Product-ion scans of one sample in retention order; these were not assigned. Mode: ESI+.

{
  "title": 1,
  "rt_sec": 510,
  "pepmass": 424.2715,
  "data": [[102.0710,16],[133.0857,15],[277.1083,13],[309.2790,14],[324.3241,75],[333.1854,13],[385.1742,33],[386.1895,19],[421.7612,13],[424.2718,100]]
}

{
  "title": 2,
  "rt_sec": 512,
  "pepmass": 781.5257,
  "data": [[781.5250,100]]
}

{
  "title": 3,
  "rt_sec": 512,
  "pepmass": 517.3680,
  "data": [[474.1798,5],[517.3680,100]]
}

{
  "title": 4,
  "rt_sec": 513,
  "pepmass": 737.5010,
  "data": [[133.0856,1],[737.5009,100]]
}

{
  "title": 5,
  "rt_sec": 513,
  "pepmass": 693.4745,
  "data": [[692.5013,1],[693.4747,100]]
}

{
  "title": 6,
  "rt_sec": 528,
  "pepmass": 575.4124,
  "data": [[575.4132,100]]
}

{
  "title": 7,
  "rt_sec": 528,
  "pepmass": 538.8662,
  "data": [[133.0865,70],[144.0740,36],[166.0899,59],[177.1110,100],[221.1424,28],[333.1920,75],[340.3201,35],[377.2182,29],[378.2173,32]]
}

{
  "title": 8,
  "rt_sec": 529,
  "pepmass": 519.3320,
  "data": [[133.0857,9],[144.0773,4],[160.9773,4],[162.9906,7],[177.1111,10],[181.0058,6],[333.1884,6],[377.2135,5],[378.2233,6],[516.3263,4],[516.8178,5],[517.3734,39],[519.3303,100]]
}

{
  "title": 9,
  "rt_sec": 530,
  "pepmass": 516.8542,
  "data": [[131.0669,17],[133.0861,100],[144.0756,31],[166.0883,16],[177.1125,41],[333.1903,42],[377.2121,43],[481.2569,23]]
}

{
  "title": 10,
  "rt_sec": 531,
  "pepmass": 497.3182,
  "data": [[133.0861,8],[144.0797,7],[177.1121,8],[178.1145,3],[188.1032,5],[289.1620,6],[333.1859,5],[377.2155,4],[399.2729,3],[421.2476,4],[427.2073,5],[494.3123,3],[494.8146,6],[497.3171,100]]
}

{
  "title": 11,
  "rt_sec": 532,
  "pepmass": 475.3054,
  "data": [[133.0842,8],[144.0768,8],[177.1105,9],[221.1403,4],[289.1598,5],[333.1904,5],[375.2155,4],[377.2094,3],[413.2914,3],[421.2414,3],[463.2435,3],[472.2987,4],[472.8024,3],[473.3426,34],[475.3050,100]]
}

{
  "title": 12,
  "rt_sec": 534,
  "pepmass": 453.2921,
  "data": [[102.0679,6],[133.0842,9],[144.0732,7],[177.1132,11],[333.1837,7],[453.2922,100]]
}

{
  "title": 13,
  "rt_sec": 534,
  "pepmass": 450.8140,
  "data": [[133.0863,100],[144.0751,46],[177.1110,36],[221.1446,34],[333.1838,58]]
}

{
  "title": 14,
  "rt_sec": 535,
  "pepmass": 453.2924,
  "data": [[133.0868,12],[289.1707,12],[453.2919,100]]
}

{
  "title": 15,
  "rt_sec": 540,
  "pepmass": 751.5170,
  "data": [[751.5174,100]]
}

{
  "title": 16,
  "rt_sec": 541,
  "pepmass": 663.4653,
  "data": [[133.0837,1],[663.4655,100]]
}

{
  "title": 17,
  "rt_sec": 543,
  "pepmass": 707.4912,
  "data": [[707.4921,100]]
}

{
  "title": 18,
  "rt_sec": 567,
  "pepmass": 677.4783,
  "data": [[283.2613,8],[677.4798,100]]
}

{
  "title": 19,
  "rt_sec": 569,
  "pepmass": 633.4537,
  "data": [[633.4557,100],[633.5510,5]]
}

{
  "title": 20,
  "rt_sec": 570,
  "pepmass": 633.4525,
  "data": [[633.4532,100]]
}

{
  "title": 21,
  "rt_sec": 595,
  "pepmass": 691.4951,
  "data": [[133.0870,2],[691.4949,100]]
}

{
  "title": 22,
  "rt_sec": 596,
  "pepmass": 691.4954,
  "data": [[691.4954,100]]
}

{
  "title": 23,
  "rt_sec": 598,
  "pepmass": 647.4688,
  "data": [[647.4695,100]]
}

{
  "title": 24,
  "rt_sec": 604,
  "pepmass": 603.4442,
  "data": [[603.4427,100]]
}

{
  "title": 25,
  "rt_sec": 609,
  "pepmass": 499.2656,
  "data": [[142.9382,23],[419.3102,7],[496.3264,10],[496.8277,6],[499.2687,100]]
}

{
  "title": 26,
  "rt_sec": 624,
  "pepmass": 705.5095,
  "data": [[705.5094,100]]
}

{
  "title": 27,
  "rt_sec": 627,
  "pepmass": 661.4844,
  "data": [[659.4738,3],[661.4835,100]]
}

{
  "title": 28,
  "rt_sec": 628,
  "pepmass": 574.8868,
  "data": [[573.4308,17],[574.3845,100],[574.8865,61]]
}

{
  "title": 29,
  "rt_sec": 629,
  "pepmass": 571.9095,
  "data": [[157.1221,87],[553.8658,100]]
}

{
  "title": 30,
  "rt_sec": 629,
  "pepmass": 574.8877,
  "data": [[157.1205,9],[574.8898,100]]
}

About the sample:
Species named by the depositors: Homo sapiens
MS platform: maXis
Preparation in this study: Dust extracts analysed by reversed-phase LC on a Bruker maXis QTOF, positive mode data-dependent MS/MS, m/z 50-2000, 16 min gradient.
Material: child mattress dust
Health: no asthma
Data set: Mattress Dust
Keywords: asthma
